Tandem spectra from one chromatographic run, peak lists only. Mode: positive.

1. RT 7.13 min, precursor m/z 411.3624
[411.364:100 390.272:3 194.990:3 125.085:3 207.019:3 319.051:3 384.964:3 399.358:3 389.854:2 397.780:2 363.972:2 165.170:2 180.999:2 312.159:2 243.097:2 369.038:2 409.251:2 124.081:2 147.121:2 349.992:2 383.313:2 393.341:2 351.175:2 388.024:2 409.212:2 217.104:2 205.122:2 205.188:2 224.097:2 310.181:2 344.102:2 385.974:2 225.096:2 239.056:2 309.011:2 391.961:2]

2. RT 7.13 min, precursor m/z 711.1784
[707.579:100 365.140:86 708.580:68 366.141:55 709.589:20 117.085:20 108.081:19 367.143:16 707.468:16 708.513:14 563.373:13 273.179:11 233.173:11 215.146:11 175.132:9 207.148:9 166.125:9 186.122:9 159.137:8 217.177:8 244.170:8 331.206:7 355.240:7 401.235:7 170.090:7 339.897:7 624.421:7 135.110:7 177.118:7 503.313:7 447.295:7 447.355:7 205.155:6 221.141:6 456.330:6 709.500:6]

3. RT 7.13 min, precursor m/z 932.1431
[932.143:100 929.163:12 159.133:9 930.622:7 927.611:7 236.173:6 178.121:5 679.453:5 506.345:5 89.049:5 117.085:4 175.128:4 332.233:4 929.650:4 870.059:4 928.622:4 389.246:4 929.584:4 99.070:3 930.171:3 851.126:3 259.053:3 364.765:3 612.920:3 283.154:3 521.317:3 551.512:3 737.524:3 929.089:3 145.111:3 302.710:3 561.348:3 720.409:3 818.005:3 929.708:3 930.241:3]

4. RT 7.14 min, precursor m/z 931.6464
[931.644:100 929.174:13 927.610:8 117.086:8 159.136:6 927.940:6 927.255:6 928.272:6 273.206:5 244.147:5 207.155:5 679.454:5 217.200:5 622.028:5 928.585:4 562.403:4 804.490:4 95.084:4 294.207:4 928.744:4 239.156:4 97.071:4 165.117:4 271.128:4 645.454:4 503.399:4 928.908:4 479.277:3 505.330:3 555.973:3 858.964:3 924.234:3 929.656:3 186.115:3 189.002:3 233.171:3]

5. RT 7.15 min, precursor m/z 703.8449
[365.137:100 701.450:30 309.277:29 366.136:25 700.586:24 117.085:22 175.130:18 159.138:15 701.200:14 701.541:12 701.584:11 176.135:10 233.172:10 701.694:9 236.166:9 115.073:9 146.107:8 700.947:8 81.029:8 324.177:7 402.285:7 103.074:7 108.081:7 444.272:6 700.443:6 300.872:6 99.076:6 365.085:6 461.278:6 701.775:6 97.005:6 101.093:6 217.177:6 261.028:6 195.151:5 169.089:5]

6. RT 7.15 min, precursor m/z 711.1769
[365.138:100 707.582:93 708.586:84 366.143:55 175.130:46 709.590:31 233.170:25 108.082:20 166.131:17 186.120:16 101.097:15 273.186:15 235.166:13 357.259:12 505.337:12 117.086:11 177.108:11 137.107:10 644.155:10 707.423:10 195.791:10 89.052:10 447.293:9 708.745:9 168.121:9 257.195:9 709.505:9 159.144:9 215.143:9 317.882:8 331.202:8 563.383:8 265.192:8 99.071:8 243.105:8 232.114:7]

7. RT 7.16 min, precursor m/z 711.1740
[365.141:100 707.578:91 708.583:71 366.139:43 233.175:34 137.103:32 117.087:26 159.138:26 215.144:19 178.123:19 166.123:18 367.148:18 177.121:16 505.358:16 115.069:16 273.189:16 709.588:11 291.205:10 195.139:10 195.801:10 311.211:10 707.495:10 709.483:9 447.304:9 564.368:9 708.512:9 176.791:9 234.830:9 334.205:9 253.845:8 191.005:8 425.295:8 102.096:8 404.922:8 427.264:8 108.084:7]

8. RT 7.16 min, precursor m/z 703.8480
[365.138:100 700.579:32 366.139:22 117.087:22 701.204:14 176.135:13 701.444:13 99.077:13 175.133:12 701.575:11 157.121:10 701.702:9 217.179:9 146.106:9 699.578:8 309.280:7 266.193:7 101.093:7 87.040:6 541.389:6 81.028:6 159.135:6 133.083:6 236.163:6 701.054:6 294.710:6 298.157:6 108.084:5 88.041:5 265.189:5 277.036:5 309.233:5 700.840:5 166.141:5 255.170:5 292.231:5]

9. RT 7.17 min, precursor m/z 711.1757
[365.137:100 707.579:62 708.583:52 366.139:46 233.175:43 117.089:37 175.133:30 115.070:21 217.179:20 101.092:19 166.126:18 195.148:18 108.080:17 159.138:15 709.599:15 273.188:14 215.149:13 137.105:13 157.123:13 99.079:12 234.832:10 563.373:10 331.221:9 118.091:9 506.340:9 176.791:8 514.873:8 291.215:8 337.101:8 503.352:8 465.347:7 176.129:7 514.357:7 133.083:7 298.874:7 262.195:7]

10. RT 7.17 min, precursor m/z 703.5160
[365.136:100 175.131:35 101.093:24 137.103:21 701.202:19 700.575:19 701.450:18 117.088:16 207.143:13 233.170:13 291.215:12 337.103:11 115.071:11 701.544:11 701.368:10 700.944:9 87.037:9 157.118:9 217.178:9 159.132:8 204.152:7 309.273:7 699.555:7 699.952:6 108.084:6 701.832:6 701.707:6 300.233:6 178.127:5 341.060:5 365.028:5 167.137:5 366.129:5 138.049:5 174.121:5 261.994:5]

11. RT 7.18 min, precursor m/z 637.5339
[637.537:100 325.199:8 337.106:8 635.563:4 358.050:4 251.055:4 117.088:4 175.065:4 232.111:4 217.094:3 468.952:3 557.925:3 117.955:3 193.768:3 327.139:3 211.023:3 307.120:3 160.989:3 175.133:3 185.133:3 368.206:3 486.996:3 491.812:3 177.099:3 113.065:2 180.976:2 299.196:2 369.254:2 425.336:2 616.562:2 627.415:2 634.581:2 153.987:2 233.175:2 253.104:2 283.270:2]

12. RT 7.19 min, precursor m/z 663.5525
[663.550:100 495.252:13 661.510:12 87.039:11 551.334:11 215.146:11 227.043:11 327.080:10 117.093:10 552.326:9 256.231:9 217.180:9 661.448:9 186.122:8 253.142:8 495.173:8 495.282:8 608.396:8 126.024:8 310.297:7 633.864:7 177.118:7 625.881:7 355.314:6 395.718:6 397.394:6 479.323:6 249.102:6 383.141:6 538.962:6 603.373:6 609.413:6 364.732:6 496.269:6 251.057:6 350.209:6]

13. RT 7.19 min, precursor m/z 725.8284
[725.828:100 175.133:30 663.455:29 117.090:26 664.456:23 267.179:18 159.137:15 236.168:13 233.174:12 723.214:12 351.223:11 217.177:10 724.218:10 607.416:9 723.489:9 195.151:9 101.091:9 679.460:9 207.147:9 474.279:9 495.266:8 723.455:8 99.080:8 343.232:8 723.736:8 496.342:7 552.328:7 115.066:7 265.191:7 358.212:7 102.095:7 455.262:7 133.082:6 551.310:6 722.967:6 409.271:6]

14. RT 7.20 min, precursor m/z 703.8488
[365.135:100 117.087:38 175.130:30 701.204:27 108.082:26 233.176:25 701.706:16 166.125:15 291.221:14 366.140:13 701.467:13 700.595:12 137.102:12 159.140:10 643.386:10 645.371:10 133.083:10 176.137:9 101.094:9 700.555:8 87.031:7 305.153:7 217.177:7 417.267:7 115.070:6 173.112:6 701.576:6 138.112:6 283.178:6 643.334:6 700.937:5 204.143:5 687.462:5 79.061:5 265.180:5 596.402:5]

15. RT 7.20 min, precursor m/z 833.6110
[833.611:100 830.070:25 830.646:24 829.630:21 829.599:21 830.603:19 831.658:18 831.606:10 582.378:8 233.169:7 496.839:7 217.181:7 418.212:6 400.244:6 815.856:6 325.208:6 808.403:5 117.088:5 227.112:5 410.103:5 523.477:5 234.162:5 749.020:5 160.137:5 515.238:5 753.754:5 226.051:4 380.246:4 829.425:4 83.071:4 173.148:4 661.991:4 252.150:4 580.300:4 780.283:4 215.163:4]

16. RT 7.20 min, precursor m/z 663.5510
[663.554:100 495.269:17 607.396:17 608.385:14 551.324:10 547.525:8 213.121:7 223.141:7 661.969:7 381.257:6 203.014:6 133.081:6 245.811:6 101.109:6 326.245:6 124.037:6 233.144:6 408.303:6 634.449:6 160.984:6 539.233:6 661.468:6 349.125:5 265.190:5 357.101:5 361.154:5 415.260:5 523.294:5 660.225:5 175.138:5 225.113:5 293.020:5 403.278:5 261.043:5 275.214:5 365.126:5]

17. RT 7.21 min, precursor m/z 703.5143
[365.134:100 117.087:50 175.132:43 166.124:30 137.104:26 349.259:18 701.208:17 159.136:17 108.080:14 309.268:14 366.139:13 217.175:13 115.074:12 99.076:12 177.103:10 233.169:10 176.135:9 207.151:9 645.399:8 85.095:8 701.289:7 117.044:7 235.175:7 699.566:7 497.258:7 443.021:7 532.246:7 392.773:6 119.099:6 700.570:6 87.037:6 292.222:6 466.343:6 563.850:6 700.230:6 223.092:6]

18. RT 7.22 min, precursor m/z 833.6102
[833.611:100 829.636:35 830.637:28 831.650:19 830.581:18 830.065:12 117.091:9 175.130:8 159.138:8 829.533:7 815.460:7 815.628:6 89.060:5 311.303:5 829.393:5 174.074:5 217.171:5 489.821:5 167.033:5 829.768:5 794.164:4 822.261:4 339.228:4 451.258:4 467.309:4 830.000:4 134.083:4 157.114:4 364.143:4 570.511:4 163.033:4 206.141:4 571.042:4 506.339:4 507.337:4 583.391:4]

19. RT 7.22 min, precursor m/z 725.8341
[725.828:100 175.132:37 663.453:35 607.385:24 233.171:21 685.433:20 117.086:19 664.452:18 99.077:17 608.405:14 551.333:14 723.461:13 563.372:12 137.102:12 722.961:11 157.097:11 154.057:11 495.262:11 207.146:10 262.193:10 291.224:10 554.861:10 327.204:10 305.867:9 178.129:9 103.072:9 203.091:9 438.296:9 724.169:9 438.794:8 468.789:8 621.423:8 666.313:8 193.772:8 221.137:8 286.855:8]

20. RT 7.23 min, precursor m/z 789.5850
[789.586:100 787.622:21 217.184:21 786.622:16 785.611:14 159.135:13 81.030:10 101.092:8 175.129:8 207.145:8 166.127:6 291.219:6 373.209:5 529.374:5 787.513:5 233.172:5 349.275:5 399.384:5 544.360:5 87.079:4 234.190:4 767.120:4 769.045:4 445.227:4 87.041:4 233.100:4 255.152:4 787.866:4 117.087:4 337.233:4 262.195:4 474.991:4 642.482:4 787.440:4 196.152:4 210.122:4]

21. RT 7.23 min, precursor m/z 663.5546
[663.551:100 551.327:19 365.140:11 325.200:10 179.985:9 159.134:9 552.327:9 607.385:9 89.053:8 608.391:8 478.294:8 496.278:7 351.175:6 439.204:6 182.073:6 251.816:6 660.654:6 149.052:6 299.276:5 337.106:5 381.198:5 102.090:5 608.541:5 661.456:5 475.289:5 537.488:5 310.276:4 526.357:4 207.147:4 469.367:4 553.316:4 553.609:4 601.334:4 607.430:4 265.008:4 555.950:4]

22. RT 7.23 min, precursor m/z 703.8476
[365.137:100 117.086:25 175.132:18 108.084:16 309.278:15 115.071:14 366.141:14 701.521:12 204.158:12 217.182:11 159.140:10 701.457:9 157.116:8 233.173:8 702.142:8 701.214:8 700.598:7 160.140:7 195.147:6 133.970:6 101.094:5 103.065:5 701.708:5 271.868:4 87.036:4 87.075:4 701.937:4 173.124:4 340.123:4 203.110:4 597.423:4 363.747:4 437.284:4 662.003:4 400.426:4 610.013:4]

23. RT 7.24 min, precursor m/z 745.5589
[745.558:100 117.086:16 175.131:13 743.594:9 233.171:7 166.122:6 99.078:6 173.150:6 207.145:5 108.082:5 115.077:5 204.148:5 101.056:4 309.276:4 215.152:4 485.298:4 217.178:4 81.024:4 291.216:4 177.110:4 214.154:4 337.099:4 87.038:4 77.052:3 159.136:3 157.121:3 301.712:3 438.812:3 469.209:3 115.051:3 167.136:3 233.129:3 331.201:3 105.029:3 323.738:3 505.522:3]

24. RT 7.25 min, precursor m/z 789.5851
[789.585:100 786.606:43 785.607:41 117.087:37 101.089:24 787.638:21 175.129:16 137.107:14 159.137:14 217.184:12 233.172:10 103.070:8 81.025:8 445.235:8 621.414:8 447.301:8 115.072:8 186.122:8 382.281:7 785.355:7 176.136:6 599.449:6 479.018:6 787.040:6 157.122:6 331.209:6 273.188:6 785.746:6 460.703:6 509.011:6 265.183:5 719.476:5 496.335:5 619.391:5 168.123:5 545.369:5]

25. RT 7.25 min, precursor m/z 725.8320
[725.834:100 663.453:23 117.087:19 159.135:17 233.174:15 607.388:13 302.208:12 552.332:12 664.457:11 137.104:11 273.182:10 306.207:10 133.084:10 397.372:10 157.118:9 723.589:9 251.812:9 262.131:9 621.425:9 103.072:9 247.832:8 186.121:8 723.230:8 218.183:8 495.272:8 685.441:7 203.101:7 81.028:7 719.172:7 272.166:7 217.178:6 721.962:6 233.139:6]

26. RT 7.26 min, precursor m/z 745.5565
[745.556:100 117.086:9 309.275:9 108.082:8 743.595:8 742.586:7 99.076:7 741.596:6 175.130:6 81.026:6 166.128:5 233.177:5 159.135:5 320.234:4 737.468:4 131.074:3 194.110:3 253.858:3 204.146:3 429.950:3 515.240:3 103.075:2 195.150:2 347.246:2 217.179:2 659.416:2 101.093:2 161.108:2 245.056:2 374.288:2 577.456:2 107.072:2 195.776:2 166.087:2 505.358:2 658.003:2]

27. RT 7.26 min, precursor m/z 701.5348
[701.532:100 699.570:32 175.127:26 233.173:20 117.086:19 166.127:16 224.168:15 115.070:10 365.133:9 137.105:9 385.172:8 292.221:7 108.079:7 101.091:7 204.153:7 685.738:7 698.560:6 239.913:6 196.185:6 99.076:6 309.280:6 157.124:5 207.141:5 247.827:5 438.979:5 252.855:5 310.280:5 699.333:5 398.216:5 398.397:5 599.445:5 217.016:4 305.150:4 499.105:4 531.318:4 233.102:4]

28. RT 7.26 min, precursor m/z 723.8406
[663.444:100 607.394:60 159.136:52 305.868:47 117.087:46 380.242:41 721.587:36 233.173:36 251.814:34 291.220:34 203.093:29 262.130:28 397.383:27 495.269:27 137.102:27 553.238:26 721.479:26 327.189:25 217.189:24 121.097:23 303.304:23 306.198:23 497.858:22 292.864:22 551.328:22 175.127:21 176.787:21 664.467:20 720.456:20 98.065:19 525.347:19 685.443:19 101.093:19 249.043:19 337.913:18 371.245:18]

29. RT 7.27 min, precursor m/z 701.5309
[701.529:100 175.132:32 233.176:25 117.087:21 108.084:20 365.132:18 159.135:13 699.578:12 137.105:9 195.148:9 291.215:8 204.159:7 236.167:7 157.118:6 262.196:6 407.298:6 87.040:6 99.076:6 118.089:6 166.126:5 698.562:5 337.108:5 115.071:4 349.161:4 291.181:4 503.300:4 425.313:4 231.159:4 349.269:4 229.156:4 497.230:4 664.949:4 367.206:4 699.969:4 123.118:4 173.115:4]

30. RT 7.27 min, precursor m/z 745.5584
[745.557:100 743.596:35 117.089:19 742.589:18 159.136:14 101.092:12 175.132:12 217.177:11 283.286:11 741.569:10 215.142:9 214.145:9 195.797:9 696.056:8 265.190:8 291.220:8 115.108:7 425.309:7 233.184:7 291.158:7 320.182:7 600.857:7 195.117:7 207.146:7 548.375:7 259.851:6 460.288:6 738.475:6 741.616:6 349.759:6 369.691:6 81.027:6 742.975:6 186.124:6 221.113:6 742.815:6]

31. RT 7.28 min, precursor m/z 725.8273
[725.827:100 663.461:22 115.069:17 664.455:17 108.084:16 397.381:15 724.179:14 117.088:13 175.131:12 233.171:12 232.113:11 723.839:11 609.405:9 195.150:9 244.171:8 467.302:8 552.327:7 495.261:7 496.343:7 684.070:7 383.140:7 723.481:7 99.078:6 652.032:6 282.198:6 439.211:6 481.237:6 685.462:6 438.282:6 157.103:6 409.261:6 608.398:6 641.447:6 242.833:6 679.446:6 81.068:5]

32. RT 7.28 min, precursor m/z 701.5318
[701.534:100 117.088:42 175.131:23 233.175:22 137.103:17 108.082:16 115.073:13 166.132:11 204.155:10 101.095:9 176.134:9 118.089:9 699.582:9 337.102:8 349.252:7 365.133:6 87.035:6 195.149:6 159.134:6 234.181:6 291.213:5 350.262:4 81.027:4 99.075:4 231.147:4 269.243:4 225.158:4 523.388:4 697.575:4 309.211:3 329.890:3 356.169:3 232.166:3 549.481:3 174.016:3 292.247:3]

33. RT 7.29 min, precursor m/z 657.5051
[657.505:100 655.543:13 655.291:11 337.105:10 253.918:10 81.026:9 181.075:9 339.272:9 341.104:8 333.070:8 654.596:8 351.018:8 358.909:8 97.059:8 173.125:8 193.087:8 311.293:7 346.150:7 609.985:7 123.079:7 217.166:7 333.007:7 439.217:7 480.560:7 577.995:7 621.798:7 116.966:7 293.130:7 360.061:7 451.277:7 655.344:7 283.262:6 296.794:6 337.164:6 390.977:6 408.270:6]

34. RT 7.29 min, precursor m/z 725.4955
[725.497:100 663.447:50 607.397:22 608.401:20 261.138:18 87.038:18 685.432:17 664.462:16 233.174:14 389.261:14 115.069:13 723.229:13 291.216:12 251.052:11 439.195:11 252.049:11 554.373:11 551.332:10 242.118:10 328.233:10 328.203:10 409.259:10 248.171:10 358.259:10 262.192:9 398.384:9 590.940:9 244.165:8 599.440:8 665.476:8 723.730:8]

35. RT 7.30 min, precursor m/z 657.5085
[657.510:100 117.087:10 337.109:8 655.542:7 338.111:6 133.080:5 161.975:5 284.280:5 123.042:4 146.093:4 267.181:4 211.862:4 309.181:4 458.228:4 487.371:4 124.073:3 99.077:3 227.811:3 643.355:3 207.144:3 268.975:3 276.160:3 297.109:3 371.182:3 484.272:3 530.308:3 654.417:3 273.185:3 302.210:3 87.041:3 130.123:3 185.994:3 233.173:3 283.262:3 291.205:3 341.267:3]

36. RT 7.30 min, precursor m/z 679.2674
[365.134:100 337.104:58 366.141:22 338.107:15 367.146:4]

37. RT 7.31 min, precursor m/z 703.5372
[365.137:100 701.536:54 117.085:39 175.130:29 99.075:15 233.173:15 204.153:14 366.139:13 108.080:12 166.127:10 101.091:9 337.123:9 291.213:8 207.145:8 87.037:7 703.531:7 157.119:7 271.212:6 173.116:6 523.380:6 159.135:6 349.234:5 209.008:5 271.185:5 357.180:5 400.036:5 262.219:4 148.035:4 669.959:4 176.125:4 224.165:4 367.264:4 600.425:4 700.790:4 175.096:4 313.205:4]

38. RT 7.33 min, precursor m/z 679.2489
[365.136:100 337.103:54 366.140:27 338.110:19]

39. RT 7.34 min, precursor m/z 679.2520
[365.136:100 337.106:51 366.137:24 338.106:13 367.141:4 339.107:3]

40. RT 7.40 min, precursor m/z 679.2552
[365.137:100 337.104:41 366.139:20 338.110:10 367.137:5]

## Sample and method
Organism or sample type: Homo sapiens
Mass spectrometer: maXis
Study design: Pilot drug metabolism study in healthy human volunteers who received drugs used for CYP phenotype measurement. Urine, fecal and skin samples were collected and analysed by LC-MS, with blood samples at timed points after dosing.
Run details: clinical group: healthy; material: skin
Data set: DrugMetabolism
